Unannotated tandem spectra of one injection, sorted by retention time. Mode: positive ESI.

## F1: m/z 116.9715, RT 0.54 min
above 50% of base peak: 88.0746	92.9471	116.9698
20-50%: 75.0636	76.9335	94.9419

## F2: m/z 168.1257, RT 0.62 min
above 50% of base peak: 89.0601	151.0949
20-50%: 133.0856
5-20%: 84.9575	86.9532	120.9796	122.0595	125.9851	138.9941	143.9919	150.0584	152.0990	162.0070

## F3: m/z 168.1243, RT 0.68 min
above 50% of base peak: 151.0955
20-50%: 84.9587
5-20%: 89.0599	107.0721	133.0761	143.9981	157.0422	162.0053
below 5%: 120.0248	120.9786	126.9719	128.9504	137.9614	140.0693	150.0912	152.1020

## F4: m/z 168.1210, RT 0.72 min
above 50% of base peak: 151.0965
20-50%: 89.0590
5-20%: 84.9574	125.9837	133.0868	152.1045	168.1190
below 5%: 83.0485	90.0609	111.0056	119.9626	123.0775	126.0913	140.0321	144.9540	145.0033

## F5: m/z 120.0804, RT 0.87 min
above 50% of base peak: 120.0783
5-20%: 79.0533	115.0052

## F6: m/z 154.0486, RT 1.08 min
above 50% of base peak: 154.0488
5-20%: 85.0647	95.0477	111.0477	126.0540	138.0152	142.0390
below 5%: 112.0769

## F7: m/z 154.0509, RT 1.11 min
above 50% of base peak: 154.0510
5-20%: 109.0981
below 5%: 110.0616	126.0550	131.9477

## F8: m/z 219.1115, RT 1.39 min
above 50% of base peak: 217.1081	219.1082
20-50%: 202.1071
5-20%: 84.0880	90.0557	103.0784	125.0824	150.0475	161.0952	166.9073	177.9391	184.0991	187.1310	195.0535

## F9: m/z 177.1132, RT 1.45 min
above 50% of base peak: 82.0347	84.9562	101.0403	113.9885	120.0824	128.9530	129.0650	149.0184	157.0402	158.9594	177.1097
20-50%: 119.0499

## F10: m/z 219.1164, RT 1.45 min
above 50% of base peak: 217.1060
20-50%: 86.0654	137.0374
5-20%: 103.0734	135.1186	154.9193	158.1124	173.0824	186.9294	191.0553	194.9464	214.9341

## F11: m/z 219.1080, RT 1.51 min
above 50% of base peak: 217.1051
20-50%: 219.1092
5-20%: 149.0406	169.0232	177.0122	191.0039	196.9693	201.0089	209.0339

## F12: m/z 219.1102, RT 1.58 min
above 50% of base peak: 217.1062	219.1104
5-20%: 134.9550	190.9940	194.9490	195.9394	200.9200	202.9877	204.0985	216.9751

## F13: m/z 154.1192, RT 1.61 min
above 50% of base peak: 154.1219
5-20%: 109.1005	113.1279	113.9636	130.0177

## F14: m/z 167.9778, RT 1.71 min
above 50% of base peak: 84.9586
20-50%: 167.9772
5-20%: 79.0521	107.0862	111.0822	116.9630	125.9856	126.9662	143.9970	144.9596	151.0852	162.0095
below 5%: 94.0649

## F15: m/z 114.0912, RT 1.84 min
above 50% of base peak: 114.0914
5-20%: 90.9459

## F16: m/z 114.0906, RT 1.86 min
above 50% of base peak: 114.0905
5-20%: 90.9484

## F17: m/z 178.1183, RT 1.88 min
above 50% of base peak: 178.1222
20-50%: 119.0473
5-20%: 120.9377	122.1057	147.0781	153.9518	154.0860	155.9801	159.0334
below 5%: 91.0561

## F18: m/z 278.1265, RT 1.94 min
above 50% of base peak: 259.1163	260.1179
20-50%: 99.0807	117.0501	171.1408	257.0544
5-20%: 111.0376	162.0922	173.1297	198.9538	205.0465	212.8688	213.9222	243.1096	260.2355	269.0295

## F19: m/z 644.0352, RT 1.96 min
above 50% of base peak: 80.9482	135.0014	155.0677	230.9498	274.0893	274.9176	397.1509	416.9309	468.2969	469.0544	501.0764	537.8613	580.0994	597.2292
20-50%: 284.0899	333.0173	346.8628	376.4532	412.8705	424.8461	460.7976	502.9772	517.0081	541.1218	551.0057	585.9233

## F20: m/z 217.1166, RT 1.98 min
above 50% of base peak: 104.0679	133.0228	158.0401	194.9469
20-50%: 126.0896	129.0589	163.1533

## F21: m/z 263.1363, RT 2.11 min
above 50% of base peak: 261.1309
20-50%: 263.1349
below 5%: 84.0457	93.0683	116.9635	129.0682	165.9712	171.0767	181.0972	224.1292	231.0367	243.0403	245.2207	259.0070

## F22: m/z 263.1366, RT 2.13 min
above 50% of base peak: 261.1307
20-50%: 263.1380
below 5%: 132.9032	200.9792	203.0701	219.0955	231.9538	240.9323	256.9583	257.8596	261.2252

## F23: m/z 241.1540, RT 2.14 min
above 50% of base peak: 89.0581	133.0854	134.0891
20-50%: 90.0628	178.1122	239.1470
5-20%: 108.0728	135.0762	148.1152	151.0967	152.1025	168.9805	177.1117	189.0882	195.8267	203.0576	236.0874
below 5%: 180.9873	234.9916

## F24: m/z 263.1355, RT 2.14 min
above 50% of base peak: 261.1296
20-50%: 263.1371
below 5%: 95.0831	126.0546	131.0880	135.1177	150.0390	151.0741	162.0986	190.9625	222.0533	229.0476	238.9307	261.3192

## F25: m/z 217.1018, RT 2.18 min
above 50% of base peak: 217.1045
5-20%: 146.9864	154.1208	157.0862	172.1376	172.9563	174.0331	215.1790
below 5%: 84.0903	200.1286

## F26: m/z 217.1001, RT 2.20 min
above 50% of base peak: 217.1034
5-20%: 111.0382	132.9946	138.1312	143.9722	147.0574	152.0417	153.0497	173.1329	176.0332	189.0900	199.9936
below 5%: 198.1130

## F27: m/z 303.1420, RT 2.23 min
above 50% of base peak: 303.1396
5-20%: 80.0582	113.0584	119.0833	122.0592	160.0293	169.1376	174.1880	177.0878	226.1220	233.0403	241.0239	248.0875	257.0175	266.9709	279.0051	283.0581	286.1156	287.0860	301.0578	301.1506

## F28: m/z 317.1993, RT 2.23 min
above 50% of base peak: 87.0445	175.0953	263.1469
20-50%: 176.1005
5-20%: 88.0438	132.0767	133.0809	157.0878	175.0420	176.0356	183.1106	196.1358	203.1358	245.1372	251.0779	252.0834	264.1527	281.1528	299.1136	302.0985	315.0753	315.1585
below 5%: 85.0646	90.0600	95.0479	201.1269	280.1735	300.0255

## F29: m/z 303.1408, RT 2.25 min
above 50% of base peak: 303.1418
5-20%: 93.0193	109.0275	114.0597	128.0695	132.0844	134.0283	151.9763	158.1178	168.9616	175.0177	181.1042	212.9119	219.0203	239.1581	243.0530	252.9780	267.1297	267.1610	280.8998	284.0681	293.1607	297.9067	301.1232	301.2191
below 5%: 201.0497	245.1391	262.0896

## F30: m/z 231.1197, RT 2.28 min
above 50% of base peak: 231.1163
5-20%: 84.0434	129.0984	155.1128	161.0109	167.0348	195.0935	213.0737	225.0378
below 5%: 151.1104	188.0729	212.1288

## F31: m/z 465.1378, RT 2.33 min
above 50% of base peak: 465.1343
5-20%: 83.0521	123.0805	125.0584	143.0348	146.0538	150.9012	202.0820	221.1153	240.9593	287.1521	302.1962	325.0728	332.9948	333.1448	339.2227	355.1990	370.1039	403.8252	427.1983	454.0373	463.1356	463.1875	463.2264
below 5%: 107.0669	227.1973	239.1222	462.4366

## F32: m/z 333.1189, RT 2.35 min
above 50% of base peak: 333.1168
5-20%: 119.0858	125.0591	138.0482	212.0390	221.0649	227.1706	227.2000	231.0836	232.1216	249.0562	251.0709	267.1093	275.1097	281.9483	286.1626	326.0402	331.0710	331.2034
below 5%: 170.0117	174.0848	175.1097	180.0650	252.0851	290.9003	308.9759	317.1089	327.0696

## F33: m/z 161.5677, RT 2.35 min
above 50% of base peak: 139.0519	148.0564
20-50%: 126.0440	135.0479	145.0169
5-20%: 76.8728	82.0165	100.0270	104.0281	113.0329	116.8362	117.0349	118.9991	137.0152	138.9921	139.0969	139.9568	142.9784	155.0211	155.9691	157.0016	157.9988	159.8567
below 5%: 88.9894	117.9776

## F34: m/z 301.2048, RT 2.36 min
above 50% of base peak: 283.1750
20-50%: 89.0590	133.0855
5-20%: 177.1119	284.1787
below 5%: 90.0626	134.0892	195.1223	221.1382	239.1481	285.1799	299.1709

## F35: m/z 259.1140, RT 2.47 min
above 50% of base peak: 259.1151
5-20%: 144.0515	147.9939	151.1086	169.0172	180.1015	202.0781	216.9976	231.0233	231.0948	241.1552	243.1612	246.0423	248.0517	253.0857

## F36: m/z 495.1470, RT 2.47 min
above 50% of base peak: 495.1475
5-20%: 117.0768	125.0042	223.0618	236.1507	243.1661	275.1359	293.0908	334.0803	348.0008	359.0673	375.2024	378.2082	383.9585	406.1343	427.0543	436.8997	439.0675	453.2349	462.1069	493.1809
below 5%: 137.0036	181.0642	195.1017	265.7939	306.1052	438.2127	439.9460

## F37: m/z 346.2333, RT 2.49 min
above 50% of base peak: 327.2012
20-50%: 89.0589	133.0856	328.2043
5-20%: 177.1117	344.2277
below 5%: 90.0621	134.0892	178.1145	221.1382	239.1489	283.1750	329.2061

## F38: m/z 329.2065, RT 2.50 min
above 50% of base peak: 89.0588	133.0853	327.2013
20-50%: 177.1119
5-20%: 134.0892	221.1396	239.1473	283.1765	329.2078
below 5%: 87.0431	90.0627	107.0693	131.0686	151.0989	178.1163	195.1204	265.1660	284.1772

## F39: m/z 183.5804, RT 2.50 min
above 50% of base peak: 161.0661
20-50%: 139.0517	148.0567
5-20%: 81.0705	97.9716	106.0289	126.0432	145.0184	152.0587	159.9706	162.0663	163.0284	174.0691	181.0369
below 5%: 97.9912	100.9891	101.9509	118.9963	124.9916	156.9716	161.0112	177.9557

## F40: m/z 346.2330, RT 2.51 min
above 50% of base peak: 327.2012
20-50%: 89.0590	133.0855	328.2044
5-20%: 177.1117	344.2277
below 5%: 90.0621	134.0888	178.1149	195.1228	221.1390	239.1485	283.1754	329.2076

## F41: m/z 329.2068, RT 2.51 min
above 50% of base peak: 89.0590	133.0854	327.2015
20-50%: 177.1117
5-20%: 134.0888	178.1142	221.1378	239.1489	283.1749
below 5%: 87.0421	90.0624	107.0704	131.0682	151.0953	175.0983	179.1199	195.1255	222.1405	240.1481	284.1783	329.2099

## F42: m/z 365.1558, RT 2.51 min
above 50% of base peak: 363.1613
5-20%: 305.1560	365.1599
below 5%: 306.1584

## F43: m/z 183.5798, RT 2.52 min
above 50% of base peak: 161.0637
20-50%: 126.0456	139.0514	148.0594
5-20%: 97.9879	100.9919	113.9638	145.0179	159.0260	163.0284	167.0593	177.9837	181.0353
below 5%: 97.9661	123.0821	131.9750	143.0020	143.9640	159.9742	176.0332

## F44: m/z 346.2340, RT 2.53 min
above 50% of base peak: 327.2011
20-50%: 89.0589	133.0854	328.2044
5-20%: 177.1122	344.2281
below 5%: 90.0624	134.0883	178.1154	221.1374	239.1481	283.1745	329.2070

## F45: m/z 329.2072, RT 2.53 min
above 50% of base peak: 89.0590	133.0857	327.2018
20-50%: 177.1123
5-20%: 134.0885	221.1405	239.1510	283.1748
below 5%: 90.0618	91.0663	107.0682	131.0716	177.0816	178.1137	195.1206	222.1416	240.1484	265.1642	284.1814	309.1944	327.1292	329.2049

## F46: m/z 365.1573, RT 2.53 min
above 50% of base peak: 363.1625
5-20%: 305.1577	365.1606
below 5%: 306.1590

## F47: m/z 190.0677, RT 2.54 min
above 50% of base peak: 190.0682
20-50%: 139.0550	161.0645
5-20%: 126.0446	135.0505	146.0419	163.0400	167.9521	167.9800	168.0542	178.9603
below 5%: 114.9683	145.0126	155.0449	178.0987

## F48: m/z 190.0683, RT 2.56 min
above 50% of base peak: 190.0685
5-20%: 127.1483	134.0218	139.0517	146.0414	146.9553	161.0652	165.9809	167.9794	171.1169
below 5%: 146.0180

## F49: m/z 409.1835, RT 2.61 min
above 50% of base peak: 407.1889	409.1817
below 5%: 145.0176	193.0695	195.1029	195.1217	233.0756	236.8972	243.1126	259.0956	261.1342	265.1090	275.1106	297.1459	298.9782	303.2299	305.1533	318.1664	318.9308	319.1353	339.2194	341.2397	347.2214	358.2290	363.1652	407.0205

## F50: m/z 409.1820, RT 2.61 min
above 50% of base peak: 407.1877	409.1832
below 5%: 112.0528	157.1230	173.0793	191.0758	192.0635	223.0831	231.0880	255.0897	255.1999	261.1271	262.0164	265.0776	275.1044	277.1001	289.2111	320.1413	328.8551	339.2231	341.2377	348.8019	351.0912	363.1624	391.1951	400.8734	407.0514	407.1142

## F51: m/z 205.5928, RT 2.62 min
above 50% of base peak: 161.0636	183.0773
5-20%: 116.9448	118.9998	124.9900	139.0506	145.0146	148.0569	163.0230	181.0348	184.0848	184.9937	189.0405
below 5%: 103.0402	115.0745	125.0333	126.0432	153.0623	161.0096	162.0712	174.0717	180.1186	184.1429	186.0695	186.9747	187.0273	189.0640	191.0880

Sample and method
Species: Homo sapiens
Mass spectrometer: maXis
Study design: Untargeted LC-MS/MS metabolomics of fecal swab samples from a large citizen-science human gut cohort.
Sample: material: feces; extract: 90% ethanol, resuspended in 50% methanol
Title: AmericanGut3K dataset
Tags: Fecal
MassIVE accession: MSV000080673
